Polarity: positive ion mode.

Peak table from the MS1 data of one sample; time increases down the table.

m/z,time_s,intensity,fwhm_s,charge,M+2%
596.579,1038,6.5e1,7,-,-
526.493,1038,5.7e1,14,-,-
401.916,1038,3.0e1,4,-,-
708.681,1038,2.8e1,4,-,-
533.456,1038,2.0e1,6,-,-
438.375,1038,1.3e1,6,-,-
495.438,1038,1.3e1,5,-,-
462.831,1038,1.1e1,6,-,-
630.552,1039,5.1e1,7,-,-
567.537,1039,3.7e1,7,-,-
355.263,1039,1.6e1,9,-,-
602.530,1039,5.0e1,4,-,-
532.450,1039,2.9e1,8,-,-
498.469,1039,2.3e1,9,-,-
598.799,1039,1.1e1,6,-,-
586.500,1040,3.6e1,7,-,-
659.588,1040,3.1e1,3,-,-
675.602,1040,2.6e1,3,-,-
509.447,1040,2.3e1,7,-,-
480.417,1040,2.1e1,3,-,-
568.542,1040,6.0e1,5,-,-
546.471,1040,4.3e1,5,-,-
567.529,1040,4.3e1,7,-,-
628.536,1040,4.1e1,8,-,-
525.489,1040,3.1e1,8,-,-
430.896,1041,5.6e1,19,-,-
527.508,1041,1.6e1,5,-,-
747.716,1041,1.2e1,3,-,-
678.645,1041,5.3e1,6,1,-
560.474,1041,4.4e1,9,-,-
614.503,1041,3.9e1,4,-,-
542.522,1041,3.1e1,5,-,-
535.458,1041,2.7e1,12,-,-
545.452,1041,1.6e1,4,-,-
504.419,1041,1.5e1,3,-,-
704.509,1041,1.2e1,3,-,-
662.615,1042,6.2e1,4,1,-
338.329,1042,5.7e1,5,-,-
690.637,1042,5.3e1,14,-,-
676.622,1042,5.2e1,10,-,-
129.993,1042,4.6e1,5,-,-
651.609,1042,4.6e1,7,-,-
649.595,1042,4.2e1,6,-,-
617.541,1042,3.0e1,5,-,-
496.456,1042,2.6e1,5,-,-
706.678,1042,2.3e1,4,-,-
197.972,1042,2.0e1,4,-,-
393.290,1042,1.4e1,5,-,-
674.616,1042,5.1e1,4,-,-
644.557,1042,5.0e1,6,-,-
534.466,1042,4.5e1,7,-,-
508.458,1042,4.1e1,12,-,-
677.444,1042,1.0e1,4,-,-
658.583,1043,5.1e1,5,-,-
672.596,1043,4.6e1,22,-,-
623.592,1043,4.5e1,3,-,-
469.896,1043,4.4e1,6,-,-
647.586,1043,4.4e1,8,-,-
700.622,1043,3.4e1,8,-,-
455.295,1043,3.1e1,10,-,-
710.599,1043,2.7e1,3,-,-
559.451,1043,2.1e1,5,-,-
236.966,1043,1.7e1,7,-,-
678.631,1043,5.4e1,9,-,-
524.486,1043,5.3e1,16,-,-
619.553,1043,4.3e1,4,-,-
551.501,1043,3.9e1,5,-,-
455.280,1043,3.8e1,5,-,-
229.137,1043,3.6e1,25,-,-
362.907,1043,3.4e1,3,-,-
555.524,1043,2.9e1,4,-,-
537.881,1043,2.3e1,3,-,-
690.627,1044,5.4e1,3,-,-
637.595,1044,4.1e1,7,-,-
603.525,1044,3.3e1,7,-,-
680.650,1044,3.2e1,3,-,-
556.549,1044,2.9e1,6,-,-
607.548,1045,4.7e1,8,-,-
535.465,1045,3.4e1,8,-,-
714.641,1045,2.8e1,10,-,-
521.449,1045,2.6e1,6,-,-
510.471,1045,4.7e1,11,-,-
561.477,1045,3.7e1,10,-,-
586.494,1045,3.4e1,8,-,-
421.317,1045,3.1e1,4,-,-
533.453,1045,2.7e1,4,-,-
597.577,1045,2.6e1,4,-,-
433.315,1045,2.3e1,3,-,-
673.597,1045,2.3e1,3,-,-
493.425,1045,2.2e1,5,-,-
629.536,1045,2.2e1,9,-,-
893.432,1045,1.9e1,4,-,-
514.501,1045,1.8e1,6,-,-
777.492,1045,1.7e1,4,-,-
103.964,1045,1.5e1,7,-,-
616.547,1046,5.2e1,3,-,-
759.343,1046,4.3e1,5,-,-
706.662,1046,3.2e1,3,-,-
718.654,1046,2.8e1,4,-,-
496.442,1046,2.3e1,5,-,-
482.434,1046,2.2e1,6,-,-
1001.409,1046,6.4e1,5,1,-
665.303,1046,6.2e1,3,-,-
839.405,1046,6.0e1,4,-,-
1639.879,1046,5.4e1,3,1,-
798.124,1046,4.4e1,3,-,-
609.567,1046,4.0e1,3,-,-
537.485,1046,4.0e1,8,-,-
934.434,1046,3.5e1,5,-,-
724.603,1046,1.7e1,4,-,-
827.377,1046,1.3e1,6,-,-
674.602,1047,4.7e1,4,-,-
659.586,1047,3.2e1,13,-,-
625.597,1047,3.0e1,8,-,-
545.438,1047,2.8e1,4,-,-
102.097,1047,2.0e1,7,-,-
593.540,1047,5.1e1,19,-,-
1023.566,1047,4.6e1,6,-,-
611.587,1047,3.9e1,8,-,-
1069.376,1047,2.7e1,3,-,-
870.550,1047,1.6e1,4,-,-
740.629,1047,1.2e1,4,-,-
823.474,1048,5.8e1,6,1,-
626.576,1048,3.5e1,5,-,-
539.511,1048,3.2e1,12,-,-
677.629,1048,2.5e1,5,-,-
853.391,1048,2.1e1,5,-,-
644.561,1048,5.1e1,7,-,-
1041.403,1048,1.8e1,4,-,-
338.326,1049,4.5e1,4,-,-
553.516,1049,3.7e1,12,-,-
546.463,1049,3.7e1,9,-,-
663.615,1049,3.5e1,4,-,-
542.537,1049,2.3e1,4,-,-
468.428,1049,1.9e1,7,-,-
827.336,1049,1.8e1,8,-,-
399.286,1049,1.7e1,4,-,-
581.546,1049,3.9e1,4,-,-
670.576,1049,3.5e1,6,-,-
573.474,1049,3.5e1,5,-,-
215.122,1049,3.4e1,14,-,-
536.486,1050,5.9e1,23,-,-
538.493,1050,5.7e1,3,-,-
574.491,1050,5.2e1,8,-,-
600.507,1050,5.1e1,5,-,-
540.516,1050,4.7e1,4,-,-
565.514,1050,4.6e1,11,-,-
647.571,1050,4.4e1,10,-,-
692.643,1050,4.3e1,12,-,-
603.520,1050,3.7e1,5,-,-
570.550,1050,2.5e1,5,-,-
149.935,1050,1.2e1,4,-,-
674.605,1050,5.1e1,7,-,-
548.482,1050,4.8e1,3,-,-
656.580,1050,3.4e1,3,-,-
498.474,1050,3.0e1,6,-,-
215.127,1050,2.9e1,8,-,-
600.499,1051,3.8e1,22,-,-
589.515,1051,3.6e1,9,-,-
508.452,1051,3.4e1,8,-,-
517.401,1051,1.7e1,5,-,-
638.601,1051,5.8e1,4,-,-
646.588,1051,5.7e1,4,-,-
273.162,1051,5.5e1,16,-,-
616.537,1051,5.1e1,7,-,-
961.517,1051,4.8e1,6,-,-
609.577,1051,4.7e1,6,-,-
577.507,1051,4.1e1,7,-,-
684.585,1051,3.3e1,5,-,-
494.440,1051,3.3e1,10,-,-
401.923,1051,3.2e1,4,-,-
573.482,1051,2.9e1,3,-,-
525.489,1051,2.7e1,8,-,-
679.656,1051,2.4e1,4,-,-
630.551,1052,5.5e1,14,-,-
638.611,1052,5.2e1,8,-,-
672.587,1052,4.9e1,7,-,-
537.485,1052,3.8e1,3,-,-
601.500,1052,3.2e1,6,-,-
304.968,1052,2.4e1,6,-,-
703.649,1052,2.3e1,4,-,-
724.623,1052,1.7e1,5,-,-
500.482,1052,1.2e1,5,-,-
632.567,1052,6.4e1,12,1,-
662.609,1052,6.0e1,13,-,-
538.500,1052,6.0e1,4,-,-
588.505,1052,5.3e1,5,-,-
548.471,1052,5.1e1,4,-,-
565.521,1052,4.4e1,4,-,-
534.464,1052,4.1e1,7,-,-
656.568,1052,3.3e1,15,-,-
664.623,1053,5.4e1,3,-,-
584.560,1053,3.9e1,3,-,-
716.655,1053,3.2e1,5,-,-
694.679,1053,2.8e1,5,-,-
691.633,1053,2.5e1,4,-,-
726.634,1053,1.7e1,3,-,-
399.278,1053,1.5e1,5,-,-
709.668,1053,1.1e1,5,-,-
540.511,1053,5.6e1,9,-,-
